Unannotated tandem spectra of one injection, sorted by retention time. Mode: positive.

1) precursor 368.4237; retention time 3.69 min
368.4245, 100
60.0817, 14
313.2587, 5
222.1273, 4
217.0035, 4
283.2983, 4
156.8166, 4
360.2252, 4
56.9908, 4
258.8834, 4

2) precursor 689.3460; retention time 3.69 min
69.0451, 100
686.6694, 14
58.0671, 13
71.9067, 8
348.8754, 7
565.7739, 6
453.3555, 6
58.0830, 6
605.3287, 6
353.2016, 6

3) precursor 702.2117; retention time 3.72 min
355.0688, 100
371.0988, 46
429.0870, 41
341.0183, 41
281.0519, 31
223.0642, 31
297.0817, 11
266.9968, 10
445.1211, 8
356.0741, 7

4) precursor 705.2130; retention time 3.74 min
357.0634, 100
358.0673, 72
356.0675, 56
343.0108, 55
223.0612, 39
429.0885, 37
372.0957, 37
373.0917, 32
432.0873, 30
283.0478, 30

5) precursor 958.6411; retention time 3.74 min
621.3105, 100
509.1808, 12
565.2476, 11

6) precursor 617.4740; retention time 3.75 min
617.4713, 100
339.2440, 22
337.2357, 11
225.0536, 8
571.1098, 7
201.1164, 5
355.0616, 5
522.7769, 5
421.2877, 4
418.9560, 3

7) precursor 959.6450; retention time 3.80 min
621.3093, 100
622.3196, 83
509.1860, 34
566.2545, 28
353.2000, 27
565.2658, 24
622.4049, 14
621.4464, 13
335.1862, 11
562.4812, 11

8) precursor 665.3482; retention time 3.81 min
45.0459, 100
344.8114, 35
502.3255, 22
433.1452, 20
251.1145, 15
407.8962, 14
243.8941, 14
218.8611, 13
467.4930, 13
263.0688, 13

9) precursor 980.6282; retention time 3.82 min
643.2889, 100
645.1324, 12
638.1854, 8
600.5190, 7
977.3796, 6
299.7123, 6
643.4074, 6
973.5131, 6
62.0508, 6
135.1170, 6

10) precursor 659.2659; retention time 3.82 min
659.2661, 100
522.8333, 40
604.5246, 38
643.3506, 33
133.0874, 29
567.4711, 17
250.1995, 17
151.0937, 16
619.1766, 15
83.0751, 15

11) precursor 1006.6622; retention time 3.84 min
765.3859, 100
1006.6677, 78
709.3214, 58
821.4445, 58
653.2589, 37
599.3192, 25
803.4318, 17
747.3782, 17
675.3594, 14
635.2384, 13

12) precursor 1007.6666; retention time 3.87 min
1007.6682, 100
710.3279, 58
822.4482, 55
766.3900, 46
654.2633, 46
765.3814, 41
653.2585, 38
709.3246, 37
527.2942, 25
821.4427, 25

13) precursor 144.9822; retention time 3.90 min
62.9314, 100
104.9450, 18
84.9581, 14
62.9728, 8
101.0372, 7
68.9377, 7

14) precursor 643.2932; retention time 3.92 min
643.2969, 100
389.1394, 19
416.1507, 14
157.9207, 10
488.2966, 8
622.5195, 6
49.9058, 6
418.8033, 6
619.7136, 6
595.2059, 6

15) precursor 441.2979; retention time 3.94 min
441.3014, 100
124.1181, 37
389.4246, 29
178.9620, 21
420.3443, 18
330.7280, 17
132.9679, 17
380.4129, 16
251.9792, 16
311.3803, 15

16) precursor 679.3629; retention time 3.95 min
59.0621, 100
335.2247, 63
531.4298, 33
414.3013, 33
617.2706, 32
119.1507, 28
407.2575, 22
482.5387, 21
477.2289, 21
457.5107, 20

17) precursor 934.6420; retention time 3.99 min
749.4260, 100
693.3657, 70
637.3006, 45
527.2955, 44
731.4131, 39
934.6345, 35
581.2289, 21
675.3500, 19
471.2273, 19
619.2877, 18

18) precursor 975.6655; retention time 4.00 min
59.0614, 100
949.3372, 31
975.6622, 12
949.4294, 6
972.2422, 5

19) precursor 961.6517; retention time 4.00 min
45.0444, 100
961.6420, 53
694.6672, 12
45.0664, 11
644.9835, 8
587.7604, 6
198.8195, 4

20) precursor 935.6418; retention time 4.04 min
750.4268, 100
749.4282, 54
638.2877, 53
637.2800, 49
694.3807, 47
527.2924, 45
581.2309, 38
693.3691, 33
471.2351, 29
640.4351, 28

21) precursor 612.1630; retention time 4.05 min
281.0524, 100
223.0647, 41
355.0690, 31
297.0811, 17
223.0996, 9
339.2144, 8
305.2929, 6
309.2635, 5
400.9883, 4
281.7842, 4

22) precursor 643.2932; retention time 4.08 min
643.2839, 100
45.0323, 16
312.8333, 11
190.8191, 6
471.8123, 5
321.1214, 5
574.0289, 4
575.8745, 4
415.9166, 4
53.9995, 4

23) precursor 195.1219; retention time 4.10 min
116.9692, 100
162.8961, 71
45.0293, 52
96.0723, 28
159.0958, 27
123.9500, 23
95.0594, 23
95.0990, 16
171.1197, 12
107.8878, 12

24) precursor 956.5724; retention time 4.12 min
956.5643, 100
725.0391, 17
476.5521, 8
281.7808, 8
335.2283, 8
447.0656, 6
107.0131, 6
513.4695, 5
839.7833, 5
214.8674, 4

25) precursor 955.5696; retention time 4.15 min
955.5676, 100
80.0978, 6
701.2085, 6
463.4648, 5
880.6870, 5
430.9164, 4
908.5696, 4
343.2354, 4
543.5224, 4
395.7596, 3

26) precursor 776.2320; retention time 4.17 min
355.0690, 100
371.1000, 65
281.0494, 45
429.0906, 34
445.1152, 26
341.0184, 23
223.0637, 17
297.0846, 12
267.0010, 12
73.0459, 11

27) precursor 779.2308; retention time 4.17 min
355.0668, 100
283.0510, 80
357.0677, 77
281.0505, 71
356.0645, 70
358.0701, 66
373.0999, 66
282.0536, 63
431.0841, 61
432.0897, 57

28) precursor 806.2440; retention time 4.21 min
45.0454, 100
477.0423, 12
476.9796, 11
609.7308, 10
410.9151, 9
454.9594, 9
290.2600, 8
317.6561, 8
563.7940, 8
740.7963, 8

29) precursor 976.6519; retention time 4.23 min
623.2475, 100
976.6552, 94
679.2975, 47
261.1736, 36
791.4323, 35
735.3665, 27
847.4569, 24
457.1872, 21
681.4224, 16
886.1964, 13

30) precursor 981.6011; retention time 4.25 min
981.5969, 100
460.1999, 14
657.9216, 12
581.5831, 8
460.2530, 7
827.6434, 7
906.3887, 7
487.7248, 7
776.7580, 6
798.9429, 6

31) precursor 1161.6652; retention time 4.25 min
1161.6707, 100
771.3372, 37
717.4373, 22
124.9517, 15
319.7168, 13
714.5792, 13
860.6526, 13
429.3429, 13
597.4485, 12
798.4883, 11

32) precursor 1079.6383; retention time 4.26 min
1079.6315, 100
899.5948, 11
219.1645, 8
309.2755, 8
797.7603, 6
459.3264, 4
1075.5586, 4
174.1666, 4
492.4830, 3
547.2627, 3

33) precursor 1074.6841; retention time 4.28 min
1074.6794, 100
889.4646, 39
758.6038, 34
829.8265, 16
803.3172, 15
242.9239, 15
402.6801, 14
362.3176, 13
609.1202, 13
343.8407, 12

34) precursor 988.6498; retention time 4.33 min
988.6465, 100
691.2996, 38
635.2581, 35
563.2242, 28
696.5167, 28
469.1934, 28
581.2877, 27
525.2463, 25
89.0670, 25
662.9480, 24

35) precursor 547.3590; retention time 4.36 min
479.3693, 100
58.0700, 25
173.1031, 23
131.0837, 16
187.1046, 14
293.1116, 13
530.8736, 12
216.9124, 11
80.9429, 11
396.3455, 9

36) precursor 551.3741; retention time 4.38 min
551.3726, 100
145.0696, 19
187.1114, 18
131.0837, 9
247.1343, 9
89.0572, 5
469.3589, 5
187.1528, 4
516.8703, 4
491.3492, 3

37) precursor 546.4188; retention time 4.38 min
187.1124, 100
173.0957, 83
145.0714, 36
247.1262, 31
395.3247, 27
105.0331, 26
77.0010, 21
174.0980, 17
381.2945, 13
511.3886, 13

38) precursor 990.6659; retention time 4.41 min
990.6640, 100
637.2600, 51
693.3265, 39
749.3918, 33
471.2055, 27
583.3244, 26
527.2743, 14
695.4512, 8
638.2616, 8
187.9712, 7

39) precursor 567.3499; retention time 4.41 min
532.8747, 100
496.4967, 92
326.1703, 61
186.9625, 61
280.1831, 58
307.1937, 53
533.5685, 47
280.2317, 40
298.7100, 40
185.0612, 37

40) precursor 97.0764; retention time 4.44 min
55.9461, 100
55.0460, 60

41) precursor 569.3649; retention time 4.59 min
107.0373, 100
217.9868, 85
400.2864, 69
334.2476, 67
477.4186, 60
481.3174, 57
363.8614, 56
470.1551, 54
138.8336, 53
351.2943, 52

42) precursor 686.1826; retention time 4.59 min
355.0685, 100
223.0605, 42
281.0505, 35
371.0941, 30
429.0874, 9
297.0749, 7
147.0700, 6
341.0245, 6
157.0647, 5
298.2310, 5

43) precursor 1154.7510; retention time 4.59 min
1154.7496, 100
745.2910, 17
749.4016, 14
913.4618, 12
334.8582, 9
801.3198, 7
1026.5597, 7
857.3984, 7
1078.2800, 6
675.3350, 6

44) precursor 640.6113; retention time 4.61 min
640.6089, 100
333.3189, 15
484.1358, 10
104.0191, 7
533.3353, 6
440.1099, 5
127.0476, 5
62.0282, 4
265.2159, 4
289.9800, 4

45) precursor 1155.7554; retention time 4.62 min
1155.7476, 100
745.2881, 36
900.5995, 32
914.4500, 27
148.8636, 25
746.2884, 25
857.3734, 24
858.3792, 23
691.3472, 23
1089.5133, 20

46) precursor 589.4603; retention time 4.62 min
59.0583, 100
59.0795, 32
142.9453, 26
73.0915, 16
378.9825, 14
501.5247, 11
135.0562, 11
136.9251, 11
246.2499, 11
386.7722, 11

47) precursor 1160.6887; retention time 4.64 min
1160.6847, 100
1159.6793, 43
1160.8944, 5
1160.9761, 3
1161.1770, 2
1160.2131, 1

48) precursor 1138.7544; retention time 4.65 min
1138.7443, 100
785.3509, 14
841.4043, 13
897.4666, 13
731.4034, 10
675.3615, 8
729.2785, 6
563.2206, 4
732.5562, 4
953.5090, 4

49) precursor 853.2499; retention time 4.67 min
356.0692, 100
357.0681, 76
355.0710, 64
372.1024, 58
373.0990, 48
371.0974, 42
431.0856, 37
429.0882, 33
358.0702, 29
447.1247, 28

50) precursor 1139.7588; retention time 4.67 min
1139.7531, 100
675.3541, 31
731.4120, 24
786.3607, 15
785.3517, 13
842.4167, 10
843.5429, 10
729.2839, 10
841.3971, 9
563.1990, 8

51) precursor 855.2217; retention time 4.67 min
356.0642, 100
358.0659, 75
372.1038, 53
343.0176, 53
373.1129, 46
431.0889, 44
355.0661, 41
357.0691, 39
371.0893, 32
221.0795, 29

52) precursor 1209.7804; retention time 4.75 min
1153.7157, 100
257.1570, 51
727.3812, 43
293.1692, 36
950.5179, 35
949.5089, 32
894.4850, 31
1154.6571, 29
838.3388, 29
1163.7867, 28

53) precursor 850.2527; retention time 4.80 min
371.1021, 100
355.0690, 87
281.0484, 69
429.1210, 47
516.7287, 37
803.5980, 36
429.0231, 30
381.2992, 25
234.1770, 23
221.0820, 21

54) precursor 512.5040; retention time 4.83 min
256.2618, 100
283.2581, 71
57.0720, 39
133.0915, 29
302.6845, 28
494.4489, 16
494.5005, 14
59.9868, 14
230.9721, 14
431.2451, 13

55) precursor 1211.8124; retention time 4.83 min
259.1677, 100
260.1679, 25
1120.7128, 17
1064.6666, 13
896.4557, 10
951.4969, 10
1007.6006, 9
897.5913, 9
1176.8125, 8
840.4129, 8

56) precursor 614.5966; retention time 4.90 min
614.5972, 100
307.3174, 16
45.0342, 9
308.2899, 7
334.1974, 5
576.9216, 5
136.9477, 5
309.3184, 4
334.2379, 4
573.6652, 4

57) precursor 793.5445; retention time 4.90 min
725.5543, 100
86.0971, 21
726.5761, 16
299.8210, 14
715.4407, 14
726.7647, 11
79.0274, 9
753.8312, 9
673.9636, 9
725.6948, 8

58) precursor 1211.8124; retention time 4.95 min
259.1683, 100
260.1742, 25
1064.6602, 18
1007.5802, 10
1008.5973, 8
1063.6442, 7
1120.7043, 6
899.5914, 4

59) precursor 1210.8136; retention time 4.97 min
259.1687, 100
1063.6532, 14
1007.5919, 12
1119.7111, 10
899.5836, 4
951.5264, 4
895.4503, 4

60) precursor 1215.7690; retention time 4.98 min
259.1639, 100
260.1721, 85
261.1676, 69
1067.6423, 42
219.1753, 30
937.5753, 26
621.2909, 25
307.1341, 22
366.0894, 21
176.8100, 21

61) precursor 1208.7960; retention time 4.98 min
259.1689, 100
1117.6779, 36
1061.6526, 20
897.6031, 20
949.5161, 13
837.3871, 12
799.4108, 12
949.5723, 10
895.5665, 10
1079.6344, 10

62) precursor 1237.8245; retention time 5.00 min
45.0455, 100
621.5894, 34
731.3254, 27
988.7167, 21
1107.5198, 19
429.1587, 19
1155.8452, 17
1067.3712, 17
503.3325, 17
371.0071, 16

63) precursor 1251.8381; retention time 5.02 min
59.0598, 100
173.8292, 33
59.0791, 27
988.7189, 16
157.8037, 14
171.1618, 11
1009.4193, 10
294.9493, 9
101.9310, 9
372.9017, 9

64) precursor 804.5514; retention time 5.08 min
804.5414, 100
621.4778, 27
745.4791, 23
146.9752, 12
89.0587, 9
746.4717, 9
621.5679, 7
86.0903, 6
662.6011, 5
599.5309, 5

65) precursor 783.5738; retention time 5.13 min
184.0731, 100
783.5720, 34
185.0752, 16

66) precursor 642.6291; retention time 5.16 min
642.6315, 100
397.9146, 9
237.1103, 8
67.0659, 6
442.2658, 6
544.6461, 5
547.2243, 4
309.3269, 4
580.4783, 4
180.1482, 3

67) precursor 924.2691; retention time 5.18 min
371.1010, 100
355.0698, 74
429.0904, 71
445.1202, 36
281.0504, 19
341.0185, 15
223.0632, 14
503.1118, 13
297.0826, 7
73.0447, 6

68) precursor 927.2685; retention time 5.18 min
357.0668, 100
355.0687, 95
356.0667, 92
431.0879, 74
371.0994, 71
373.1016, 71
430.0852, 67
281.0484, 54
372.1055, 51
429.0850, 49

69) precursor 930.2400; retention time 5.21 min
371.1096, 100
357.0650, 83
89.8610, 75
343.0185, 75
374.0989, 75
359.0673, 71
375.1047, 70
507.1048, 53
281.0433, 51
358.0685, 45

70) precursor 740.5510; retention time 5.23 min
599.5071, 100
681.5015, 39
313.2705, 24
557.5110, 14
680.4866, 10
69.0729, 10
309.2721, 9
330.2769, 9
600.5042, 7
123.0755, 6

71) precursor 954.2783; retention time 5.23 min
45.0452, 100
146.9751, 19
157.0847, 15
436.3501, 12
525.6026, 8
712.6815, 7
753.4962, 6
508.0936, 6
260.3272, 5
546.8310, 5

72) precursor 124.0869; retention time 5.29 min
42.0387, 100
114.5880, 24
124.0888, 23
84.2052, 12
108.3887, 12
78.1600, 8
49.5495, 8
42.5467, 8
40.4114, 8
118.9065, 8

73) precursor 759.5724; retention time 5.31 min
184.0726, 100
759.5743, 19
185.0769, 11

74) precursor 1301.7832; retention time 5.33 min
1052.7509, 100
1074.2811, 18
1067.8141, 17
1082.5991, 16
509.7003, 15
675.5568, 14
69.9189, 14
620.6722, 14
572.6802, 13
709.5320, 13

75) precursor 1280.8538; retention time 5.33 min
1095.6163, 100
1039.6056, 73
259.1415, 46
984.5053, 42
347.2149, 42
927.4555, 40
1151.7095, 30
291.1649, 25
524.2553, 25
896.4195, 25

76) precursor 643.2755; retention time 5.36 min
247.2155, 100
367.6506, 97
393.9818, 96
506.9426, 95
417.3473, 90
512.2729, 90
576.3585, 88
401.4367, 86
363.1827, 85
164.9339, 81

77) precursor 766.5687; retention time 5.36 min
184.0738, 100
625.5153, 26
339.2911, 7
625.6059, 5

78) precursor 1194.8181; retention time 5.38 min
1194.8124, 100
897.4818, 10
785.3574, 8
953.5428, 7
787.4788, 5
675.3422, 4
841.4081, 4
788.4790, 4
843.5008, 4
619.2964, 4

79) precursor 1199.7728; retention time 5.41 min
1199.7617, 100
1021.3681, 11
815.5583, 8
949.2051, 8
816.5094, 8
474.7608, 7
368.9850, 6
223.9564, 5
1175.8481, 5
773.0797, 5

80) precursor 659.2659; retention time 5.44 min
659.2683, 100
357.0096, 15
89.0588, 12
599.2697, 9
190.9755, 8
306.2818, 7
386.8517, 7
496.4440, 7
149.0530, 7
620.0999, 6

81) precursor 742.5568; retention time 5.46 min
184.0744, 100
601.5217, 63
127.0969, 14
357.0619, 12
265.1562, 9
403.8333, 9
602.5482, 9
57.0719, 9
194.8141, 8
223.9374, 7

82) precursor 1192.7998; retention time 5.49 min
259.1689, 100
1063.6409, 26
1007.5847, 23
1192.7905, 15
1119.7086, 12
989.5828, 5
841.5152, 5
1064.6289, 5
260.1750, 4

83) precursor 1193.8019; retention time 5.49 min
259.1682, 100
260.1719, 21
1064.6472, 13
1008.5884, 11
1193.8108, 8
1120.7119, 8
1007.5909, 7
1063.6378, 4
203.1003, 4

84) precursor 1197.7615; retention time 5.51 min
564.2264, 100
732.4142, 81
733.4297, 75
730.2961, 61
843.4127, 59
842.4169, 58
899.4807, 53
898.4641, 52
786.3471, 50
563.2275, 49

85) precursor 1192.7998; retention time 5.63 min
259.1670, 100
1192.8013, 41
1007.5859, 15
1063.6295, 13
1119.7357, 12
594.8817, 8
259.2457, 7
41.9344, 7
260.1779, 6
1064.6820, 6

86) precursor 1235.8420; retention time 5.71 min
59.0606, 100
853.6232, 19
304.8955, 15
638.8438, 10
1135.8748, 8
971.8999, 8
669.5834, 7
278.2062, 7
586.6073, 7
1036.9216, 7

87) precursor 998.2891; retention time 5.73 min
371.1003, 100
355.0686, 61
429.0880, 53
445.1207, 29
503.1078, 26
281.0533, 23
223.0641, 14
341.0152, 12
297.0840, 6
221.0792, 6

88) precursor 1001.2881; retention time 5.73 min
371.0995, 100
372.1018, 78
355.0719, 75
356.0665, 64
373.0977, 62
429.0906, 61
430.0871, 46
446.1185, 45
357.0699, 44
431.0846, 37

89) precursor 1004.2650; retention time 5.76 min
373.1016, 100
358.0757, 93
447.1206, 80
372.1048, 67
310.2773, 66
357.0646, 63
281.0522, 62
374.1050, 58
432.0829, 57
342.0162, 57

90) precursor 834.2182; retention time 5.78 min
355.0718, 100
371.1018, 87
429.0959, 55
445.1126, 45
341.0151, 36
281.0540, 27
297.0836, 23
223.0588, 22
774.5223, 16
195.0546, 15

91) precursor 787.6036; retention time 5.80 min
184.0730, 100
787.5987, 39
185.0759, 11

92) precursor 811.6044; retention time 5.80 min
184.0704, 100
811.5927, 39
794.5430, 6
631.3073, 5
232.8937, 4

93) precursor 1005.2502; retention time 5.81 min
1005.2473, 100
284.0416, 20
371.0999, 16
431.0954, 14
310.2878, 11
307.2577, 11
267.0108, 8
342.0147, 7
725.8896, 7
374.0962, 7

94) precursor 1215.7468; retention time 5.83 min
1187.1064, 100
330.0698, 38
240.0337, 32
1055.5746, 25
975.7374, 25
1135.4680, 24
472.6741, 23
345.8882, 22
171.1648, 21
78.1094, 21

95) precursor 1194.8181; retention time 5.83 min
1194.8123, 100
731.4286, 14
841.4154, 12
729.3160, 8
619.2877, 5
923.5730, 4
785.3673, 4
953.5541, 3
467.2724, 3
675.3615, 3

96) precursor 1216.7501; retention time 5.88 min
1183.0190, 100
954.8033, 82
806.3328, 74
337.7436, 71
1047.3799, 70
409.1946, 69
318.1182, 69
1080.5400, 63
377.8788, 61
328.0984, 60

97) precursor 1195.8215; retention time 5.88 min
1195.8157, 100
785.3332, 33
261.8900, 25
729.2901, 24
841.3928, 18
897.5032, 15
842.4303, 14
786.3628, 11
898.4689, 10
707.3057, 9

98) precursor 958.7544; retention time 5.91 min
958.7543, 100
307.2653, 41
309.2782, 34
121.0971, 14
67.0587, 10
679.4661, 10
785.2855, 8
624.0229, 6
132.0757, 6
317.1543, 6

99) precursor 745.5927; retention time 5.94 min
184.0709, 100
604.5401, 92
603.5333, 17
228.2053, 13
339.2970, 13
605.5290, 13
745.5992, 12
124.9937, 11
341.3158, 10
184.1400, 8

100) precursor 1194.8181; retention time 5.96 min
1194.8018, 100
785.3470, 17
841.3812, 14
619.2794, 14
675.3422, 14
201.0946, 13
953.5010, 10
843.6086, 9
451.0101, 9
1095.8796, 8

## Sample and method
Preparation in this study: Urine frozen at -80 C; analysed by Q-TOF LC-MS/MS in positive mode; pooled group samples injected at two volumes.
Study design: Urine metabolomics of patients with minimal change disease and focal segmental glomerulosclerosis compared with healthy controls, to understand glomerular disease pathophysiology. These runs are pooled urine samples per group acquired for MS/MS in positive mode.
Run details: run type: pooled QC; method: Q-TOF LC-MS/MS positive mode
Study: Metabolomics Workbench ST000329 - GNPS - Minimal change disease and focal segmental sclerosis in urine
